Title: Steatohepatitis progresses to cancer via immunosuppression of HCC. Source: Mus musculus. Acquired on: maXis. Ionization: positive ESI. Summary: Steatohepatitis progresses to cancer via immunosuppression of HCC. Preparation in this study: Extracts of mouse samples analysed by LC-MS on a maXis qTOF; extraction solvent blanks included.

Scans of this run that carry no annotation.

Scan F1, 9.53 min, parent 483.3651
483.366[100],
481.359[21],
396.751[5],
391.319[5],
115.036[4],
159.118[4],
206.119[3],
318.682[3],
184.008[3],
215.136[3]

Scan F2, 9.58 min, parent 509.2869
509.286[100],
348.262[13],
331.223[10],
142.026[7],
367.194[5],
355.326[5],
350.258[4],
507.274[4],
445.198[4],
346.163[4]

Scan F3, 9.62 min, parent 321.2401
321.240[100],
249.149[12],
305.244[8],
317.196[7],
117.072[5],
277.211[5],
290.157[5],
131.976[5],
242.159[5],
319.224[4]

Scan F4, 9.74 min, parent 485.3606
485.360[100],
483.371[72],
465.344[9],
482.401[8],
483.431[7],
367.889[6],
482.354[6],
197.085[6],
196.141[6],
206.084[6]

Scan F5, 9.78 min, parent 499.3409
499.339[100],
497.286[26],
155.011[18],
497.326[16],
229.045[12],
173.027[7],
411.370[5],
497.435[5],
188.153[5],
339.225[4]

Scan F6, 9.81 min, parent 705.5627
349.272[100],
379.283[41],
350.276[22],
184.074[19],
703.570[13],
353.266[8],
380.284[4]

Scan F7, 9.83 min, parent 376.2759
376.277[100],
339.222[42],
121.061[18],
265.251[15],
340.221[13],
112.030[12],
149.010[11],
339.286[9],
239.243[8],
244.135[8]

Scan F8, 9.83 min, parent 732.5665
379.283[100],
380.285[17],
376.273[14],
554.417[12],
554.922[9],
376.775[5]

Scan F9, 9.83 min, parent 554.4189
376.275[100],
554.422[24],
339.221[23],
244.150[18],
321.212[15],
207.135[13],
552.270[11],
376.776[10],
121.041[8],
130.996[8]

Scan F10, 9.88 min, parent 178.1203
178.123[100],
149.126[11],
91.055[10],
95.090[9],
118.031[6]

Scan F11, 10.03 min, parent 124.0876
124.090[100],
124.039[26],
123.093[8],
124.015[7]

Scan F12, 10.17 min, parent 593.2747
593.275[100],
591.461[36],
533.256[5],
460.225[4],
590.460[4],
591.354[3],
534.255[3],
321.245[3],
461.232[3],
590.357[3]

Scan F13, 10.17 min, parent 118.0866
118.087[100],
117.960[11],
117.980[10],
118.066[5],
117.075[4],
116.970[3]

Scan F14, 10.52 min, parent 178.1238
178.125[100],
119.047[15],
120.056[14],
150.109[11],
135.922[11]

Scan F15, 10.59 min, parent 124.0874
124.088[100],
83.059[5]

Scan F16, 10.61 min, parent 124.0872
124.088[100],
78.035[6]

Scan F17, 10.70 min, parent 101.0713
101.071[100],
86.494[9]

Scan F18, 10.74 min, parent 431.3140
431.314[100],
140.986[13],
151.078[12],
173.085[12],
203.027[11],
359.248[11],
391.201[11],
397.773[11],
414.343[10],
370.181[10]

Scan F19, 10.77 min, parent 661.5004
661.503[100],
337.234[47],
347.258[14],
338.250[9],
659.459[6],
659.493[5],
658.441[3],
439.193[3],
327.080[3],
122.103[3]

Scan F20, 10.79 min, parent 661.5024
661.499[100],
337.236[47],
338.239[15],
347.252[8],
337.197[5],
659.445[3],
659.481[3],
327.081[3],
348.266[3],
658.482[2]

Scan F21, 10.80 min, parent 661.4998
661.499[100],
337.236[50],
347.257[14],
338.236[13],
659.490[6],
658.481[6],
303.026[3],
348.245[3],
341.688[3],
567.224[3]

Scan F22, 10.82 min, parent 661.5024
661.500[100],
337.236[30],
659.493[13],
216.065[11],
338.240[9],
347.256[6],
348.260[4],
339.241[4],
658.392[4],
175.142[3]

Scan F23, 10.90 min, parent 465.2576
465.254[100],
431.265[19],
202.116[13],
201.109[12],
463.365[12],
275.119[11],
418.262[10],
188.109[10],
463.281[10],
375.205[9]

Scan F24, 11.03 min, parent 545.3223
545.325[100],
543.393[13],
542.429[9],
543.299[8],
543.347[7],
403.010[7],
543.442[7],
77.008[6],
418.376[6],
452.403[6]

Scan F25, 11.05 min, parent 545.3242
545.323[100],
542.410[18],
543.387[17],
165.091[13],
500.331[11],
267.038[10],
261.036[10],
166.098[9],
135.109[9],
278.986[9]

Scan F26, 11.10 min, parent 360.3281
360.329[100],
105.071[27],
358.311[27],
348.736[16],
241.088[15],
122.094[14],
194.160[13],
184.075[13],
267.111[12],
166.909[12]

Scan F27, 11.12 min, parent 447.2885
447.288[100],
428.359[8],
427.350[7],
188.045[7],
445.261[4],
191.112[4],
137.119[3],
109.108[3],
403.328[3],
445.307[3]

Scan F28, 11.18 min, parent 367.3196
367.319[100],
365.296[13],
365.122[8],
177.010[8],
79.046[8],
349.348[8],
205.098[7],
322.270[7],
174.120[7],
334.264[7]

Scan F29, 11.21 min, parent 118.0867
118.088[100],
116.972[19],
117.958[8]

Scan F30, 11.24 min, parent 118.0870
118.087[100],
101.059[8]

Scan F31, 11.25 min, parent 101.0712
101.070[100],
99.009[10]

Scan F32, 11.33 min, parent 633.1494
633.150[100],
373.099[6],
631.451[3],
371.105[3],
446.124[2],
631.508[2],
223.065[2],
630.474[2],
225.060[1],
300.066[1]

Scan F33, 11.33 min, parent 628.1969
371.099[100],
355.068[78],
223.062[61],
299.067[46],
225.049[45],
372.103[42],
445.116[30],
285.017[26],
356.069[24],
281.054[21]

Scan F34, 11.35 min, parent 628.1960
371.102[100],
355.072[66],
225.045[45],
223.063[37],
299.059[34],
372.106[28],
285.009[26],
445.121[25],
297.079[18],
356.073[15]

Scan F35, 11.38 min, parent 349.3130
349.308[100],
330.140[14],
347.253[13],
137.097[13],
88.112[11],
181.055[10],
278.107[10],
85.102[10],
125.133[9],
99.059[8]

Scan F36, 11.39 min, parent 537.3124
537.306[100],
535.400[13],
534.404[10],
94.063[7],
160.047[7],
232.837[7],
477.224[7],
195.997[7],
399.451[7],
196.068[7]

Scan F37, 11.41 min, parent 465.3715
465.367[100],
463.356[33],
463.309[16],
199.116[6],
462.436[5],
402.942[5],
413.202[5],
427.288[5],
443.699[5],
374.694[5]

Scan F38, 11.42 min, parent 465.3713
465.370[100],
463.312[21],
463.347[17],
297.042[7],
161.072[7],
98.110[7],
329.239[6],
182.152[6],
340.192[6],
197.131[6]

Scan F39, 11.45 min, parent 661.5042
661.499[100],
495.264[4],
659.443[4],
439.206[3],
175.143[3],
244.188[3],
314.116[3],
658.467[3],
243.238[3],
147.114[3]

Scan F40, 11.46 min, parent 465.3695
465.373[100],
463.340[18],
217.118[4],
263.236[4],
442.983[4],
203.164[4],
262.940[4],
105.066[3],
257.180[3],
292.299[3]

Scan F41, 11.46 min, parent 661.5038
661.501[100],
659.486[7],
620.717[5],
658.474[5],
213.134[4],
383.131[4],
659.382[4],
440.219[4],
453.756[4],
364.980[4]

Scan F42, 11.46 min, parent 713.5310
713.526[100],
711.442[9],
710.154[6],
176.995[6],
313.288[6],
373.147[6],
403.328[6],
421.017[6],
132.066[5],
133.096[5]

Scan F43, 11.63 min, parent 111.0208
106.016[100],
97.012[99],
88.004[41],
100.008[35],
78.994[32],
102.957[23],
107.011[17]

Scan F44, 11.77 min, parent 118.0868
118.085[100],
117.960[16],
116.971[14]

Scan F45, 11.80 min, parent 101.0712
101.073[100],
98.007[32],
98.506[11]

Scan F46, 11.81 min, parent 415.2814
415.275[100],
104.991[35],
413.293[21],
412.357[17],
97.029[16],
413.274[16],
184.889[15],
397.254[15],
287.236[15],
352.775[14]

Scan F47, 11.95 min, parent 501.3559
501.354[100],
226.958[19],
499.362[19],
162.908[18],
375.290[18],
499.406[17],
499.236[17],
163.909[16],
439.266[16],
221.089[15]

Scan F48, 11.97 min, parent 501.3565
501.354[100],
375.285[22],
499.314[16],
359.680[14],
391.336[14],
167.009[11],
252.881[11],
396.731[11],
278.265[10],
263.140[10]

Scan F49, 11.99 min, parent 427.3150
427.314[100],
226.958[13],
338.808[10],
337.170[9],
215.131[9],
138.029[8],
165.161[8],
206.159[8],
271.213[8],
90.978[7]

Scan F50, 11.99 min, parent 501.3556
501.356[100],
375.288[20],
239.170[11],
430.340[11],
218.154[11],
436.242[11],
148.017[10],
419.212[9],
300.289[9],
337.114[8]

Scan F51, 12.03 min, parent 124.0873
124.088[100],
89.904[2]

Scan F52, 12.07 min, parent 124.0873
124.088[100],
123.092[14],
124.040[10],
123.156[1]

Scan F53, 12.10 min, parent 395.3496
395.347[100],
137.056[7],
348.262[7],
184.885[7],
393.351[5],
237.106[5],
253.151[5],
340.178[5],
393.267[5],
353.208[4]

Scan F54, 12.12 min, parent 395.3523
395.348[100],
393.211[13],
201.164[9],
347.788[8],
135.081[8],
393.159[7],
156.974[7],
379.290[7],
294.188[7],
393.279[7]

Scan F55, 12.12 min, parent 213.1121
213.115[100],
173.101[15],
153.161[12],
145.040[10],
172.070[10],
111.080[9],
130.081[7]

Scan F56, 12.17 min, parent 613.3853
613.387[100],
611.401[9],
611.424[9],
526.689[6],
398.276[6],
184.063[5],
236.161[5],
434.238[5],
148.113[5],
167.058[5]

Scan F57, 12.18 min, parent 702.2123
445.119[100],
371.103[83],
355.073[58],
356.073[56],
285.017[48],
372.104[44],
702.214[42],
300.061[36],
359.026[33],
429.079[32]

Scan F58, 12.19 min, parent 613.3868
613.383[100],
398.266[13],
611.481[12],
611.375[12],
571.387[11],
610.398[11],
201.106[10],
227.150[10],
611.429[10],
440.513[10]

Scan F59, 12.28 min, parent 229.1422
229.141[100],
184.877[12],
202.891[11],
119.983[9],
163.966[8],
189.103[8],
187.123[6],
145.942[5]

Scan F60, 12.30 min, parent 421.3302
421.326[100],
149.032[10],
333.276[10],
127.151[8],
83.078[8],
203.176[7],
285.309[6],
373.207[6],
175.153[6],
181.080[6]

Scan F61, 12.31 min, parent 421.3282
421.328[100],
149.026[11],
405.327[6],
81.070[6],
382.745[5],
295.237[5],
208.211[5],
146.986[5],
301.022[5],
140.072[4]

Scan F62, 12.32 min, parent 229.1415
229.140[100],
175.137[11],
149.074[10],
182.896[10],
188.104[10],
189.112[9],
163.964[9],
190.098[8],
204.994[8],
186.985[6]

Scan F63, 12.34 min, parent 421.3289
421.329[100],
80.952[17],
401.792[14],
293.184[14],
231.885[13],
419.277[13],
355.750[11],
284.032[10],
124.078[9],
189.160[9]

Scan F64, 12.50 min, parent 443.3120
443.310[100],
441.374[13],
104.992[12],
441.329[11],
149.132[10],
429.407[8],
425.745[7],
91.057[7],
137.060[6],
177.149[6]

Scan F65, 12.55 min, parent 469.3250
469.327[100],
466.536[62],
467.540[29],
104.993[18],
409.305[9],
282.821[6],
467.819[6],
379.255[5],
243.287[5],
304.879[4]

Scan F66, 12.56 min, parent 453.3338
453.332[100],
451.188[5],
187.034[5],
200.203[5],
325.837[4],
261.885[4],
183.037[4],
404.238[4],
187.157[4],
288.943[4]

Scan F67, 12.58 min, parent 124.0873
124.087[100],
84.065[1]

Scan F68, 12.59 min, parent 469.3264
466.538[100],
469.323[97],
104.992[28],
409.297[26],
467.543[23],
131.174[10],
400.827[9],
287.201[8],
460.763[8],
424.888[7]

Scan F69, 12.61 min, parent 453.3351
453.332[100],
425.354[17],
188.049[17],
451.256[14],
384.980[13],
397.387[13],
237.147[13],
434.207[11],
405.753[10],
296.806[9]

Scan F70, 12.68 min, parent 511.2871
142.940[100],
511.289[34],
444.305[12],
443.308[10],
425.243[10],
508.541[10],
341.306[9],
449.726[9],
231.026[8],
381.327[8]

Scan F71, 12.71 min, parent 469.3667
469.365[100],
466.535[91],
216.141[60],
467.538[38],
201.118[37],
298.899[15],
340.657[13],
90.977[12],
467.806[12],
217.150[12]

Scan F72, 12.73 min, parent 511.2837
142.939[100],
469.326[13],
508.533[11],
190.901[10],
160.949[10],
489.802[7],
509.353[7],
90.980[6],
509.538[6],
132.103[6]

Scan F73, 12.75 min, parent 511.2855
142.940[100],
511.279[17],
509.342[9],
369.357[9],
107.037[9],
378.840[8],
241.168[7],
257.214[6],
309.127[5],
175.041[5]

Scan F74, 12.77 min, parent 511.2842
142.939[100],
511.285[47],
160.949[12],
340.128[10],
374.894[10],
168.042[9],
469.333[8],
163.000[8],
490.220[7],
472.370[6]

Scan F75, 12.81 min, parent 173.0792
173.078[100],
130.062[10],
139.977[3],
141.017[2],
103.051[2],
114.090[1]

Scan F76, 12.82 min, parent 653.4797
653.475[100],
264.847[16],
650.505[11],
651.488[8],
142.940[7],
373.229[6],
650.439[6],
651.567[5],
509.463[5],
283.855[5]

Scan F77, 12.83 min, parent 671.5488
671.543[100],
669.502[14],
669.972[13],
668.491[12],
333.213[10],
347.260[7],
157.122[7],
354.151[6],
635.502[5],
147.114[5]

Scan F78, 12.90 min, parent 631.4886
631.491[100],
629.492[6],
628.504[5],
108.086[4],
295.229[4],
628.436[3],
279.208[3],
184.894[3],
564.505[3],
351.245[3]

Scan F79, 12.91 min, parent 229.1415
229.141[100],
145.957[22],
163.967[11],
147.082[10],
184.893[10],
119.974[8],
159.962[7],
185.883[7],
128.962[7],
129.970[7]

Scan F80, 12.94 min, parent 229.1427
229.141[100],
186.987[7],
184.892[7],
183.077[5],
145.942[5],
148.087[5],
118.966[4],
160.962[4],
161.019[4],
205.986[4]

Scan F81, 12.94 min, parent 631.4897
631.491[100],
629.503[31],
629.436[13],
321.228[9],
140.061[8],
352.281[7],
101.071[7],
272.123[6],
283.032[6],
314.811[6]

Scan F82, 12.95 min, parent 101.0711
101.072[100],
100.074[12],
100.509[7],
101.014[6],
101.506[4]

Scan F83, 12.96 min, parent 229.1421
229.145[100],
149.083[12],
147.969[9],
190.904[8],
80.946[8],
204.990[8],
119.969[6]

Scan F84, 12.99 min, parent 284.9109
261.893[100],
279.907[62],
233.903[25],
263.898[20],
139.993[17],
283.223[15],
264.894[13],
216.920[13],
245.883[10],
283.147[10]

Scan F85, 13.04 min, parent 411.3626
411.368[100],
97.065[38],
145.103[17],
177.130[12],
229.092[12],
109.050[12],
241.995[11],
125.030[10],
213.948[10],
175.150[9]

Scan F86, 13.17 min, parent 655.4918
655.495[100],
308.259[9],
637.516[8],
319.225[6],
145.062[5],
355.263[5],
653.529[4],
375.257[3],
108.098[3],
471.340[3]

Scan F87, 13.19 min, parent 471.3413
471.341[100],
104.992[23],
119.007[11],
442.184[4],
411.328[4],
469.287[3],
390.753[3],
466.466[3],
318.978[3],
427.949[2]

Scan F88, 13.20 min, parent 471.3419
471.342[100],
104.993[12],
411.320[3],
469.387[2],
469.203[2],
468.367[2],
334.210[1],
469.265[1],
469.166[1],
176.151[1]

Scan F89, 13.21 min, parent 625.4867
625.494[100],
623.554[52],
623.466[12],
622.480[12],
339.255[10],
423.265[8],
622.549[8],
312.252[7],
285.017[7],
300.301[6]

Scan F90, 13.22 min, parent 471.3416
471.342[100],
104.991[10],
411.324[3],
469.211[3],
244.100[2],
147.057[2],
168.041[2],
201.150[1],
412.336[1],
231.135[1]

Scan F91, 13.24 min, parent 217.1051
217.106[100],
176.095[16],
135.969[8]

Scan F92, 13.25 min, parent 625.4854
625.478[100],
623.540[19],
623.462[11],
132.106[10],
360.257[9],
178.082[8],
240.161[8],
622.484[8],
622.552[8],
555.315[8]

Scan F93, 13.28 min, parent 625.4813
625.489[100],
623.555[18],
622.414[11],
622.022[10],
623.457[9],
622.693[7],
207.047[6],
622.512[6],
277.088[6],
387.372[6]

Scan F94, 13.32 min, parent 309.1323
309.131[100],
307.264[8],
285.009[7],
307.222[6],
291.206[6],
307.165[5]

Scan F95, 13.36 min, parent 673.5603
673.561[100],
671.515[14],
670.522[6],
546.485[4],
670.449[4],
671.430[4],
607.325[3],
605.009[3],
658.946[3],
201.961[2]

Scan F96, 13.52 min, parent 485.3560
485.354[100],
119.008[33],
104.992[12],
80.949[9],
129.990[7],
483.322[6],
255.008[5],
464.468[5],
119.997[5],
184.887[5]

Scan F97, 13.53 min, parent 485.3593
485.359[100],
119.009[17],
412.331[6],
425.341[5],
223.081[4],
483.695[4],
251.013[3],
483.208[3],
411.322[3],
184.894[2]

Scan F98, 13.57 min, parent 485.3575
485.360[100],
463.328[8],
151.081[6],
307.152[5],
390.074[5],
277.140[4],
315.198[4],
415.062[4],
420.766[4],
104.994[3]

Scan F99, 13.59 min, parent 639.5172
639.517[100],
632.761[6],
325.211[6],
635.514[5],
637.507[5],
492.352[5],
637.321[5],
162.994[4],
531.317[4],
157.101[4]

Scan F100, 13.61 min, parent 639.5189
639.515[100],
330.258[7],
636.474[6],
265.003[6],
637.544[6],
637.511[6],
133.087[6],
222.885[5],
437.274[5],
356.389[4]

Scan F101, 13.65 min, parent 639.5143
639.519[100],
637.515[13],
637.467[12],
330.240[8],
314.277[6],
547.412[5],
326.252[5],
379.256[5],
577.297[5],
614.050[5]

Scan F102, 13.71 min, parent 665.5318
665.532[100],
662.483[2],
663.416[2],
663.470[2],
325.240[2],
459.797[1],
662.853[1],
158.958[1],
271.283[1],
662.551[1]

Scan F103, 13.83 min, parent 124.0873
124.088[100],
83.060[2]

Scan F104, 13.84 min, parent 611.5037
611.501[100],
609.427[14],
520.587[10],
557.461[8],
263.168[7],
609.534[7],
608.161[7],
608.890[6],
608.453[6],
609.333[6]

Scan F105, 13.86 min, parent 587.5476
587.547[100],
576.439[11],
397.388[8],
585.504[6],
529.237[5],
546.981[4],
417.975[4],
80.947[4],
585.457[4],
584.468[4]

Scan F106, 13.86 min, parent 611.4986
611.503[100],
608.665[33],
609.487[28],
609.332[16],
380.424[12],
301.343[11],
303.189[11],
473.824[11],
585.589[11],
283.686[10]

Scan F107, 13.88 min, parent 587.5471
587.550[100],
576.436[17],
577.453[6],
584.381[5],
202.119[5],
585.481[5],
548.394[4],
184.886[4],
402.804[4],
334.229[4]

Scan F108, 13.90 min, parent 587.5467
587.547[100],
576.437[8],
202.122[7],
584.461[6],
584.574[5],
80.948[5],
455.252[4],
585.464[4],
347.293[3],
452.995[3]

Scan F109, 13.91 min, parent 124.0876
124.086[100],
109.919[3]

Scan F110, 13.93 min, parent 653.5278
653.532[100],
651.567[14],
353.262[11],
650.543[6],
586.509[5],
650.223[5],
590.145[4],
650.119[4],
565.588[4],
651.441[4]

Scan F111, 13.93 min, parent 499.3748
499.373[100],
226.953[29],
104.991[22],
119.011[12],
158.957[10],
374.309[10],
429.199[9],
285.822[9],
435.223[9],
260.994[8]

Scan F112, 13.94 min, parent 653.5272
653.529[100],
651.577[20],
586.525[7],
651.432[6],
566.069[5],
520.691[4],
651.489[4],
328.890[4],
187.149[4],
222.873[4]

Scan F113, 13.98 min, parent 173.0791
173.078[100],
146.060[13],
127.949[7]

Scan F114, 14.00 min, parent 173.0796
173.080[100],
138.063[7],
130.062[6],
128.146[5]

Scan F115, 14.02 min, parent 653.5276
653.530[100],
651.497[8],
651.570[8],
194.130[7],
108.086[6],
650.485[5],
203.130[5],
650.534[4],
116.079[4],
523.457[4]

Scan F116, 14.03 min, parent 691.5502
691.549[100],
101.071[4],
689.271[3],
527.267[3],
688.580[3],
551.999[3],
230.175[2],
359.035[2],
389.257[2],
667.452[2]

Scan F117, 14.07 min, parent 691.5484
691.551[100],
689.582[10],
689.416[4],
688.570[4],
191.906[3],
584.627[3],
624.846[3],
222.225[3],
425.158[3],
205.197[3]

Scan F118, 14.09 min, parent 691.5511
691.546[100],
689.613[9],
668.132[8],
689.515[8],
599.525[7],
667.782[7],
688.524[7],
689.554[6],
638.330[6],
688.588[6]
